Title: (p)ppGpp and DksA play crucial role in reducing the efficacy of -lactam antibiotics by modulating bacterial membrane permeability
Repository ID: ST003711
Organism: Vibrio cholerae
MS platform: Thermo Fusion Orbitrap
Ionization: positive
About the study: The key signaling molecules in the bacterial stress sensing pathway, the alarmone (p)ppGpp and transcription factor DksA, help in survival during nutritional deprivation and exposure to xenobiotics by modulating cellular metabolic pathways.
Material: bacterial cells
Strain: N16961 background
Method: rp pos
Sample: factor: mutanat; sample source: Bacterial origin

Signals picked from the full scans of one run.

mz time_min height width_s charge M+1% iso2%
165.1274 5.57 3.6e3 16 - - -
175.1110 5.57 3.4e3 20 - - -
148.9758 5.60 1.9e4 27 - - -
583.2743 5.60 1.1e4 7 - - -
280.9936 5.60 7.1e3 193 - - -
205.1223 5.60 5.0e3 27 - - -
222.1489 5.60 4.6e3 11 - - -
137.0592 5.60 4.5e3 21 - - -
299.2467 5.60 4.4e3 23 - - -
129.0545 5.60 4.2e3 14 - - -
128.1071 5.60 3.8e3 18 - - -
567.2773 5.63 2.4e4 7 - - -
141.0910 5.63 1.1e4 55 - - -
384.7722 5.63 8.4e3 43 - - -
235.1541 5.63 6.3e3 80 - - -
134.0380 5.63 3.7e3 12 - - -
525.2600 5.66 3.0e4 5 - - -
253.0253 5.66 3.0e4 7 - - -
171.0628 5.66 1.4e4 25 - - -
181.0288 5.66 1.4e4 176 - - -
332.1816 5.66 1.3e4 9 - - -
376.1715 5.66 1.2e4 9 - - -
205.0859 5.66 1.2e4 222 - - -
243.1829 5.66 8.2e3 7 - - -
179.1431 5.66 6.5e3 394 - - -
256.8506 5.66 5.8e3 12 - - -
253.2527 5.66 4.0e3 34 - - -
151.1482 5.69 6.6e3 92 - - -
149.0809 5.69 5.5e3 12 - - -
150.0059 5.69 4.7e3 75 - - -
710.3527 5.72 2.5e4 7 - - -
113.0598 5.72 1.4e4 225 - - -
284.2949 5.72 8.5e3 505 - - -
159.0652 5.72 5.5e3 114 - - -
282.2792 5.72 4.9e3 32 - - -
241.1799 5.72 4.7e3 92 - - -
284.9286 5.72 4.3e3 69 - - -
112.0758 5.72 3.9e3 27 - - -
383.1943 5.75 2.4e4 7 - - -
393.0833 5.75 1.0e4 66 - - -
117.9894 5.75 8.7e3 43 - - -
241.2049 5.75 7.3e3 36 - - -
149.9611 5.75 4.5e3 27 - - -
131.0704 5.75 4.1e3 30 - - -
792.0806 5.77 2.8e4 7 - - -
397.0458 5.77 2.3e4 9 - - -
288.1919 5.77 8.7e3 7 - - -
135.0233 5.77 7.7e3 227 - - -
302.1444 5.77 4.7e3 12 - - -
529.2657 5.77 4.5e3 9 - - -
128.1152 5.77 3.9e3 44 - - -
137.0594 5.77 3.7e3 12 - - -
431.2138 5.80 1.6e4 11 - - -
417.2346 5.80 1.4e4 11 - - -
185.0808 5.80 1.2e4 16 - - -
300.1987 5.80 9.3e3 9 - - -
199.0946 5.80 6.7e3 39 - - -
116.0166 5.80 5.4e3 50 - - -
175.1110 5.80 4.4e3 14 - - -
81.0530 5.80 3.8e3 21 - - -
129.0538 5.80 3.6e3 9 - - -
314.2075 5.83 3.4e4 9 - - -
504.2666 5.83 2.1e4 5 - - -
359.2654 5.83 8.7e3 9 - - -
72.0809 5.83 6.8e3 20 - - -
151.0754 5.83 6.7e3 43 - - -
102.0915 5.86 2.5e4 307 - - -
474.2559 5.86 1.3e4 9 - - -
74.0602 5.86 1.3e4 427 - - -
167.1067 5.86 1.2e4 192 - - -
146.0812 5.86 4.7e3 83 - - -
235.2462 5.86 4.5e3 37 - - -
145.0496 5.86 4.4e3 73 - - -
271.9051 5.86 3.8e3 18 - - -
153.0522 5.86 3.5e3 11 - - -
130.1591 5.89 1.3e4 16 - - -
350.6197 5.89 1.1e4 5 - - -
286.1762 5.89 6.3e3 7 - - -
70.9806 5.89 5.0e3 18 - - -
237.0793 5.92 3.4e4 309 - - -
357.0669 5.92 4.2e3 27 - - -
164.1363 5.92 4.0e3 44 - - -
144.1101 5.92 4.0e3 50 - - -
255.2683 5.92 3.8e3 39 - - -
153.0070 5.92 3.7e3 32 - - -
293.2881 5.92 3.2e3 21 - - -
343.7078 5.95 2.9e4 7 - - -
165.0910 5.95 1.8e4 44 - - -
175.1329 5.95 6.6e3 213 - - -
227.1642 5.95 4.8e3 43 - - -
125.1326 5.95 4.6e3 66 - - -
236.2090 5.95 4.6e3 55 - - -
462.5745 5.98 5.8e3 9 - - -
129.0544 5.98 5.0e3 11 - - -
251.2006 5.98 3.9e3 20 - - -
241.2047 6.01 5.5e3 14 - - -
282.2792 6.01 4.6e3 48 - - -
313.1986 6.01 4.0e3 11 - - -
185.0808 6.04 3.4e4 16 - - -
445.2533 6.04 1.5e4 7 - - -
163.1482 6.04 6.1e3 30 - - -
118.0945 6.04 6.0e3 14 - - -
151.9746 6.04 5.6e3 96 - - -
242.2196 6.04 4.4e3 43 - - -
112.0839 6.04 3.8e3 23 - - -
207.0628 6.07 2.6e4 19 - - -
434.7802 6.07 5.7e3 16 - - -
158.1257 6.07 4.4e3 34 - - -
82.9450 6.07 3.9e3 16 - - -
332.2796 6.07 3.8e3 37 - - -
289.2373 6.07 3.5e3 37 - - -
187.0965 6.07 3.2e3 14 - - -
283.1752 6.10 3.9e4 7 - - -
261.1445 6.10 2.4e4 11 - - -
300.1998 6.10 2.4e4 12 - - -
243.1339 6.10 1.0e4 7 - - -
431.2501 6.10 6.2e3 14 - - -
502.2872 6.10 4.9e3 12 - - -
165.9255 6.10 4.0e3 28 - - -
158.0813 6.10 3.9e3 14 - - -
152.9693 6.10 3.4e3 14 - - -
430.0885 6.13 4.3e3 37 - - -
299.2469 6.13 3.8e3 12 - - -
206.0668 6.13 3.3e3 30 - - -
404.1269 6.16 1.1e4 200 - - -
185.0057 6.16 5.0e3 19 - - -
201.1122 6.16 3.7e3 21 - - -
428.3817 6.16 3.3e3 16 - - -
359.2289 6.19 2.3e4 5 - - -
202.1801 6.19 7.5e3 11 - - -
128.1071 6.19 4.8e3 37 - - -
213.2213 6.19 4.4e3 32 - - -
211.1330 6.19 3.7e3 18 - - -
225.1475 6.19 3.7e3 35 - - -
138.0550 6.22 1.6e4 28 - - -
126.0551 6.22 5.3e3 34 - - -
70.9806 6.22 4.8e3 12 - - -
313.1986 6.22 3.7e3 16 - - -
267.1957 6.22 3.4e3 23 - - -
162.9914 6.25 3.0e4 21 - - -
819.4090 6.25 2.2e4 5 - - -
108.0809 6.25 6.6e3 131 - - -
215.0891 6.25 6.1e3 9 - - -
280.0967 6.25 5.8e3 32 - - -
211.2057 6.25 4.7e3 69 - - -
122.0894 6.25 4.2e3 30 - - -
223.0946 6.25 4.0e3 46 - - -
153.0522 6.25 3.9e3 25 - - -
193.1223 6.25 3.6e3 12 - - -
373.0378 6.28 1.1e4 7 - - -
421.3223 6.28 6.7e3 163 - - -
469.0991 6.28 6.5e3 161 - - -
195.1227 6.28 6.1e3 34 - - -
129.0543 6.28 4.4e3 27 - - -
172.1413 6.28 4.3e3 18 - - -
159.1128 6.28 3.5e3 16 - - -
392.2877 6.28 3.4e3 7 - - -
137.0767 6.28 3.3e3 16 - - -
417.2345 6.31 2.8e4 5 - - -
338.6886 6.31 6.5e3 7 - - -
137.0296 6.31 5.2e3 62 - - -
299.1984 6.31 4.7e3 19 - - -
270.2509 6.31 3.5e3 12 - - -
355.2822 6.31 3.2e3 14 - - -
245.1860 6.34 3.7e4 5 - - -
429.2344 6.34 2.5e4 11 - - -
389.2396 6.34 1.8e4 7 - - -
102.0551 6.34 7.3e3 163 - - -
171.1015 6.34 5.4e3 16 - - -
189.1638 6.34 4.1e3 28 - - -
115.0755 6.37 2.4e4 511 - - -
215.1642 6.37 1.2e4 365 - - -
237.1824 6.37 7.1e3 138 - - -
455.4072 6.37 6.6e3 158 - - -
169.0472 6.37 5.7e3 39 - - -
163.1118 6.37 4.7e3 92 - - -
235.1905 6.37 4.3e3 27 - - -
137.0586 6.37 4.1e3 19 - - -
308.8617 6.37 3.7e3 23 - - -
502.2873 6.40 2.0e4 9 - - -
217.1798 6.40 1.9e4 399 - - -
507.2122 6.40 1.7e4 7 - - -
416.2281 6.40 1.6e4 7 - - -
115.0389 6.40 6.2e3 20 - - -
131.0704 6.40 5.0e3 16 - - -
110.1047 6.40 4.5e3 35 - - -
115.0867 6.40 4.4e3 14 - - -
142.9489 6.40 3.3e3 34 - - -
162.9914 6.42 2.9e4 9 - - -
313.2141 6.42 5.9e3 121 - - -
214.1883 6.42 3.2e3 18 - - -
459.2762 6.42 3.1e3 12 - - -
428.5404 6.45 1.6e4 5 - - -
365.7086 6.45 9.0e3 7 - - -
834.0915 6.45 8.9e3 7 - - -
279.2724 6.45 5.0e3 57 - - -
161.0961 6.45 4.9e3 11 - - -
129.0545 6.45 4.5e3 16 - - -
185.0057 6.45 3.6e3 23 - - -
237.1461 6.45 3.3e3 12 - - -
665.3177 6.48 3.3e4 11 - - -
265.1547 6.48 2.3e4 7 - - -
195.0877 6.48 1.6e4 325 - - -
365.2291 6.48 1.3e4 7 - - -
169.0858 6.48 9.1e3 20 - - -
109.0761 6.48 8.8e3 318 - - -
165.1275 6.48 4.7e3 12 - - -
281.2476 6.48 4.3e3 96 - - -
76.0395 6.48 4.2e3 46 - - -
158.0813 6.48 3.2e3 14 - - -
207.1743 6.51 3.8e4 525 - - -
195.1228 6.51 6.4e3 66 - - -
449.1214 6.51 5.8e3 18 - - -
141.0659 6.51 4.7e3 11 - - -
173.0791 6.51 4.6e3 75 - - -
217.0319 6.51 3.6e3 30 - - -
143.9969 6.51 3.4e3 30 - - -
185.1536 6.54 1.9e4 556 - - -
139.0503 6.54 4.1e3 21 - - -
115.0380 6.54 3.8e3 16 - - -
327.2015 6.57 3.6e4 7 - - -
360.2130 6.57 2.2e4 7 - - -
514.2209 6.57 1.5e4 7 - - -
333.2027 6.57 1.1e4 7 - - -
217.1071 6.57 7.9e3 103 - - -
155.0703 6.57 5.0e3 62 - - -
255.1956 6.57 4.5e3 12 - - -
389.1700 6.57 4.4e3 14 - - -
81.0171 6.57 4.2e3 25 - - -
345.2134 6.60 1.8e4 11 - - -
521.7802 6.60 9.0e3 7 2 64 -
166.0864 6.60 4.6e3 19 - - -
118.0944 6.60 4.0e3 12 - - -
348.1596 6.60 3.7e3 25 - - -
334.1762 6.63 3.0e4 7 - - -
343.1495 6.63 6.4e3 12 - - -
113.0190 6.63 5.6e3 145 - - -
206.0668 6.63 5.4e3 23 - - -
597.6783 6.63 5.1e3 14 - - -
464.1305 6.63 4.8e3 11 - - -
225.1851 6.63 4.8e3 12 - - -
280.0967 6.63 4.3e3 11 - - -
220.1777 6.63 3.3e3 14 - - -
452.2301 6.66 3.5e4 9 3 69 -
132.0656 6.66 7.5e3 286 - - -
595.8247 6.66 6.7e3 12 - - -
388.8359 6.66 6.1e3 11 - - -
163.1482 6.66 5.2e3 25 - - -
292.2201 6.66 4.3e3 25 - - -
306.2429 6.66 4.1e3 85 - - -
72.0809 6.66 4.0e3 27 - - -
227.2370 6.66 4.0e3 19 - - -
172.1414 6.66 3.9e3 19 - - -
332.2180 6.69 3.7e4 7 - - -
677.8417 6.69 1.0e4 9 - - -
387.2603 6.69 9.0e3 9 - - -
205.1224 6.69 4.9e3 50 - - -
207.1591 6.69 4.4e3 12 - - -
158.9631 6.69 3.7e3 18 - - -
662.3179 6.72 2.5e4 7 - - -
416.8949 6.72 9.6e3 11 - - -
112.1203 6.72 7.8e3 293 - - -
259.2268 6.72 6.8e3 323 - - -
86.0966 6.72 4.4e3 32 - - -
112.0758 6.72 4.2e3 37 - - -
162.9914 6.75 3.4e4 21 - - -
474.2560 6.75 1.4e4 7 - - -
461.2430 6.75 9.3e3 12 - - -
288.1919 6.75 8.6e3 16 - - -
445.2296 6.75 7.0e3 11 - - -
364.1865 6.75 6.9e3 7 - - -
387.0965 6.75 4.7e3 11 - - -
310.8588 6.75 4.4e3 23 - - -
197.1172 6.75 4.0e3 7 - - -
615.6442 6.78 1.5e4 7 - - -
255.1721 6.78 8.3e3 169 - - -
430.0883 6.78 4.0e3 18 - - -
224.0669 6.78 3.4e3 19 - - -
394.2337 6.81 1.3e4 7 - - -
621.8420 6.81 1.3e4 11 2 65 -
125.0598 6.81 1.1e4 146 - - -
348.2134 6.81 1.1e4 7 - - -
225.1824 6.81 1.0e4 213 - - -
181.0406 6.81 8.5e3 12 - - -
165.1274 6.81 4.7e3 41 - - -
125.1326 6.81 4.7e3 19 - - -
165.0523 6.81 4.3e3 14 - - -
195.0992 6.81 3.1e3 23 - - -
450.5556 6.84 1.9e4 11 3 53 -
171.0992 6.84 1.7e4 12 - - -
302.2075 6.84 1.3e4 9 - - -
514.3110 6.84 9.8e3 7 - - -
143.0703 6.84 9.8e3 97 - - -
157.0859 6.84 8.1e3 247 - - -
171.1016 6.84 7.5e3 37 - - -
208.1777 6.84 7.1e3 238 - - -
394.3470 6.84 6.2e3 213 - - -
187.0965 6.84 5.6e3 58 - - -
148.9758 6.87 2.0e4 32 - - -
263.1390 6.87 5.1e3 35 - - -
171.1744 6.87 5.0e3 30 - - -
249.1850 6.87 4.5e3 9 - - -
299.0795 6.87 4.0e3 9 - - -
346.1973 6.90 3.0e4 11 - - -
519.1390 6.90 1.3e4 294 - - -
229.1799 6.90 5.4e3 64 - - -
175.1115 6.90 4.5e3 27 - - -
217.8672 6.90 4.4e3 14 - - -
115.0380 6.90 4.3e3 35 - - -
328.2232 6.93 2.6e4 7 - - -
528.3028 6.93 9.8e3 7 - - -
117.1023 6.93 5.3e3 115 - - -
206.0668 6.93 4.8e3 7 - - -
134.0380 6.93 4.5e3 32 - - -
282.2792 6.93 4.0e3 18 - - -
161.0961 6.93 3.9e3 18 - - -
159.9823 6.93 3.9e3 23 - - -
162.9914 6.96 3.1e4 9 - - -
415.2189 6.96 2.6e4 11 - - -
448.5764 6.96 1.6e4 30 3 92 -
135.0441 6.96 1.1e4 14 - - -
488.2716 6.96 6.5e3 23 - - -
227.1643 6.96 5.9e3 25 - - -
165.9255 6.96 4.6e3 30 - - -
195.0628 6.96 4.3e3 14 - - -
356.8826 6.96 3.9e3 28 - - -
445.2443 6.99 3.5e4 7 - - -
205.0119 6.99 8.5e3 158 - - -
253.2163 6.99 8.0e3 46 - - -
151.0754 6.99 6.5e3 62 - - -
181.0020 6.99 5.3e3 30 - - -
250.2013 6.99 4.5e3 32 - - -
142.9492 6.99 4.4e3 30 - - -
139.1392 6.99 4.3e3 27 - - -
150.0155 6.99 3.9e3 12 - - -
112.0758 6.99 3.5e3 7 - - -
168.0080 6.99 3.5e3 53 - - -
360.1953 7.02 2.0e4 14 1 23 -
742.3076 7.02 1.3e4 5 - - -
225.1851 7.02 4.7e3 23 - - -
126.0551 7.02 4.4e3 25 - - -
348.1595 7.02 4.3e3 18 - - -
129.0544 7.02 4.1e3 48 - - -
215.0663 7.02 3.6e3 39 - - -
76.0395 7.02 3.5e3 27 - - -
518.2823 7.05 1.8e4 11 - - -
401.2761 7.05 1.4e4 14 - - -
394.1974 7.05 1.3e4 7 - - -
531.2128 7.05 1.0e4 7 - - -
424.1718 7.05 9.3e3 7 - - -
159.1016 7.05 5.0e3 105 - - -
153.0071 7.05 4.2e3 25 - - -
387.0964 7.05 4.1e3 23 - - -
227.2006 7.07 1.5e4 521 - - -
502.2871 7.07 1.4e4 7 - - -
223.2057 7.07 1.3e4 441 - - -
271.9051 7.07 5.9e3 43 - - -
400.9033 7.07 5.5e3 11 - - -
81.0530 7.07 5.3e3 9 - - -
85.1013 7.10 3.3e4 154 - - -
563.2728 7.10 3.2e4 7 3 74 -
162.9914 7.10 3.0e4 20 - - -
209.1148 7.10 2.5e4 11 - - -
277.9221 7.10 7.2e3 183 - - -
167.0679 7.10 6.8e3 73 - - -
185.1900 7.10 6.0e3 46 - - -
72.0809 7.10 4.0e3 18 - - -
332.2796 7.10 4.0e3 37 - - -
428.3818 7.10 3.9e3 19 - - -
203.1278 7.10 3.0e3 18 - - -
543.3136 7.13 1.8e4 7 - - -
165.0911 7.13 1.4e4 103 - - -
343.7046 7.13 1.3e4 7 - - -
313.1987 7.13 4.5e3 67 - - -
211.1329 7.13 4.0e3 16 - - -
362.2415 7.16 2.6e4 7 - - -
670.3352 7.16 2.5e4 5 - - -
148.9758 7.16 1.7e4 18 - - -
478.1462 7.16 1.0e4 190 - - -
342.2389 7.16 9.2e3 16 - - -
412.2398 7.16 8.1e3 9 - - -
644.3615 7.16 7.4e3 14 - - -
131.1180 7.16 5.8e3 57 - - -
299.1984 7.16 4.0e3 20 - - -
193.1223 7.16 3.0e3 9 - - -
573.7934 7.19 3.7e4 5 - - -
501.2528 7.19 2.4e4 9 3 77 -
398.7557 7.19 1.8e4 5 - - -
167.1066 7.19 1.3e4 18 - - -
479.1434 7.19 6.9e3 250 - - -
136.0757 7.19 4.4e3 37 - - -
428.7606 7.22 2.1e4 7 - - -
404.1769 7.22 1.6e4 7 - - -
536.7764 7.22 1.3e4 7 - - -
508.2405 7.22 1.3e4 7 - - -
169.1223 7.22 1.3e4 167 - - -
361.2102 7.22 1.1e4 5 - - -
398.1602 7.22 6.9e3 7 - - -
289.2374 7.22 3.8e3 16 - - -
119.0704 7.22 3.6e3 14 - - -
